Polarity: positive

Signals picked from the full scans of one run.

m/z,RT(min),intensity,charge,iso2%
542.581,15.91,1.0e1,-,-
102.507,15.91,9.1e0,-,-
622.639,15.92,3.1e1,-,-
555.586,15.92,1.3e1,-,-
615.564,15.92,1.3e1,-,-
300.905,15.92,1.1e1,-,-
535.495,15.92,9.4e0,-,-
274.912,15.92,7.1e0,-,-
664.686,15.93,2.1e1,-,-
593.588,15.93,1.8e1,-,-
597.624,15.93,1.4e1,-,-
707.496,15.93,1.1e1,-,-
562.541,15.94,3.6e1,-,-
564.564,15.94,3.4e1,-,-
660.643,15.94,2.2e1,-,-
609.619,15.94,2.1e1,-,-
526.540,15.95,2.8e1,-,-
604.587,15.95,2.6e1,-,-
624.641,15.95,2.3e1,-,-
646.633,15.95,2.3e1,-,-
136.023,15.95,1.8e1,-,-
528.563,15.95,1.1e1,-,-
101.969,15.95,8.1e0,-,-
284.920,15.96,3.4e1,-,-
165.997,15.96,2.6e1,-,-
103.957,15.96,2.3e1,-,-
589.557,15.96,1.8e1,-,-
635.626,15.96,1.6e1,-,-
113.968,15.96,1.4e1,-,-
606.609,15.97,3.3e1,1,-
548.535,15.97,2.4e1,-,-
588.550,15.97,2.2e1,-,-
540.550,15.97,2.5e1,-,-
508.495,15.97,1.5e1,-,-
178.993,15.97,8.1e0,-,-
576.561,15.98,3.0e1,-,-
540.562,15.98,2.6e1,-,-
145.959,15.98,2.3e1,-,-
102.126,15.98,1.8e1,-,-
100.959,15.98,1.1e1,-,-
672.638,15.99,1.6e1,-,-
538.547,16.00,3.2e1,1,-
286.910,16.00,1.7e1,-,-
572.528,16.00,1.4e1,-,-
479.480,16.00,1.3e1,-,-
519.476,16.00,9.1e0,-,-
567.576,16.01,3.1e1,-,-
522.507,16.01,2.6e1,-,-
624.650,16.01,2.1e1,-,-
583.603,16.01,1.5e1,-,-
657.619,16.01,9.1e0,-,-
551.526,16.02,1.8e1,-,-
676.676,16.02,1.7e1,-,-
293.287,16.02,1.3e1,-,-
287.908,16.02,5.9e0,-,-
650.666,16.02,2.3e1,-,-
470.486,16.02,1.0e1,-,-
117.962,16.02,6.1e0,-,-
608.617,16.03,3.7e1,-,-
536.526,16.03,3.2e1,-,-
634.638,16.03,3.0e1,-,-
638.653,16.03,2.7e1,-,-
646.640,16.03,2.6e1,-,-
662.672,16.03,2.3e1,-,-
109.517,16.03,6.1e0,-,-
604.579,16.04,2.9e1,-,-
247.877,16.04,7.1e0,-,-
594.598,16.05,3.5e1,-,-
610.627,16.05,3.0e1,-,-
577.556,16.06,1.7e1,-,-
110.523,16.06,7.1e0,-,-
550.540,16.07,3.3e1,-,-
523.509,16.07,1.5e1,-,-
582.618,16.08,3.1e1,-,-
602.554,16.08,2.7e1,-,-
600.553,16.08,1.6e1,-,-
651.658,16.08,1.5e1,-,-
567.580,16.08,2.5e1,-,-
526.532,16.08,2.4e1,-,-
548.531,16.08,2.3e1,-,-
581.603,16.08,2.0e1,-,-
652.672,16.08,1.5e1,-,-
586.528,16.08,1.3e1,-,-
511.505,16.08,1.2e1,-,-
571.625,16.08,7.1e0,-,-
618.602,16.09,3.1e1,-,-
584.602,16.09,1.2e1,-,-
137.967,16.09,1.1e1,-,-
568.590,16.10,3.4e1,-,-
273.171,16.10,2.7e1,-,-
113.969,16.10,1.7e1,-,-
927.266,16.10,1.5e1,-,-
694.669,16.10,9.1e0,-,-
149.025,16.11,1.3e1,-,-
552.559,16.12,3.6e1,-,-
146.982,16.12,3.6e1,-,-
574.536,16.12,2.9e1,-,-
284.913,16.12,2.6e1,-,-
648.654,16.12,2.5e1,-,-
182.193,16.12,2.3e1,-,-
684.641,16.12,1.5e1,-,-
605.586,16.12,1.4e1,-,-
649.669,16.12,1.3e1,-,-
258.885,16.12,7.1e0,-,-
112.519,16.13,2.7e1,-,-
539.538,16.13,1.6e1,-,-
537.524,16.13,1.1e1,-,-
406.330,16.13,2.9e1,-,-
339.352,16.13,2.2e1,-,-
124.089,16.13,1.4e1,-,-
101.014,16.13,1.4e1,-,-
407.338,16.13,1.3e1,-,-
114.016,16.13,1.3e1,-,-
598.623,16.13,1.3e1,-,-
624.645,16.14,2.6e1,-,-
602.574,16.14,2.1e1,-,-
284.303,16.14,1.1e1,-,-
692.700,16.14,1.0e1,-,-
622.633,16.15,2.8e1,1,-
636.638,16.15,2.4e1,-,-
149.933,16.15,8.1e0,-,-
282.276,16.15,5.1e0,-,-
310.316,16.16,2.6e1,-,-
688.649,16.16,1.7e1,-,-
577.562,16.16,1.6e1,-,-
110.019,16.17,3.2e1,-,-
596.622,16.17,3.2e1,-,-
586.538,16.17,1.5e1,-,-
165.993,16.17,1.3e1,-,-
110.520,16.17,1.0e1,-,-
554.563,16.18,2.1e1,-,-
496.485,16.18,2.0e1,-,-
532.481,16.18,1.7e1,-,-
525.516,16.18,1.3e1,-,-
115.961,16.18,1.1e1,-,-
157.082,16.18,1.0e1,-,-
552.551,16.18,3.5e1,-,-
604.578,16.18,2.8e1,-,-
186.989,16.18,2.6e1,-,-
663.670,16.18,9.3e0,-,-
500.531,16.18,9.1e0,-,-
102.129,16.19,3.4e1,-,-
103.959,16.19,2.8e1,-,-
217.109,16.19,1.6e1,-,-
339.346,16.19,1.6e1,-,-
528.568,16.19,9.1e0,-,-
659.300,16.19,6.1e0,-,-
540.564,16.20,2.6e1,-,-
145.957,16.20,2.3e1,-,-
574.538,16.20,1.8e1,-,-
560.532,16.20,1.7e1,-,-
508.494,16.20,1.6e1,-,-
703.688,16.20,7.1e0,-,-
608.613,16.21,3.4e1,-,-
406.334,16.21,2.0e1,-,-
551.537,16.21,2.0e1,-,-
498.500,16.21,1.5e1,-,-
140.962,16.21,1.5e1,-,-
136.025,16.21,1.3e1,-,-
559.505,16.21,7.1e0,-,-
578.566,16.22,3.6e1,-,-
582.593,16.22,3.2e1,-,-
624.652,16.22,2.1e1,-,-
660.645,16.22,1.7e1,-,-
170.099,16.22,1.4e1,-,-
105.960,16.22,1.2e1,-,-
244.891,16.22,8.1e0,-,-
163.993,16.22,7.1e0,-,-
618.597,16.23,3.3e1,-,-
453.791,16.23,2.8e1,-,-
646.619,16.23,2.1e1,-,-
623.645,16.23,1.4e1,-,-
558.512,16.23,1.3e1,-,-
636.648,16.24,2.8e1,-,-
632.613,16.24,2.7e1,-,-
650.666,16.24,2.6e1,-,-
607.606,16.24,2.5e1,-,-
590.574,16.24,2.4e1,-,-
595.605,16.24,1.9e1,-,-
639.690,16.24,1.3e1,-,-
690.690,16.24,1.1e1,-,-
928.276,16.24,7.1e0,-,-
634.621,16.24,3.4e1,-,-
592.587,16.24,3.2e1,-,-
182.196,16.24,3.0e1,-,-
391.301,16.24,1.3e1,-,-
707.516,16.24,9.1e0,-,-
763.480,16.24,5.1e0,-,-
101.971,16.24,5.1e0,-,-
576.558,16.25,3.2e1,-,-
539.539,16.25,1.6e1,-,-
633.166,16.25,1.5e1,-,-
310.320,16.25,1.5e1,-,-
568.588,16.26,2.9e1,-,-
536.531,16.26,2.8e1,-,-
157.084,16.26,1.7e1,-,-
927.230,16.26,1.4e1,-,-
652.672,16.26,1.4e1,-,-
165.997,16.26,1.2e1,-,-
392.291,16.26,5.1e0,-,-
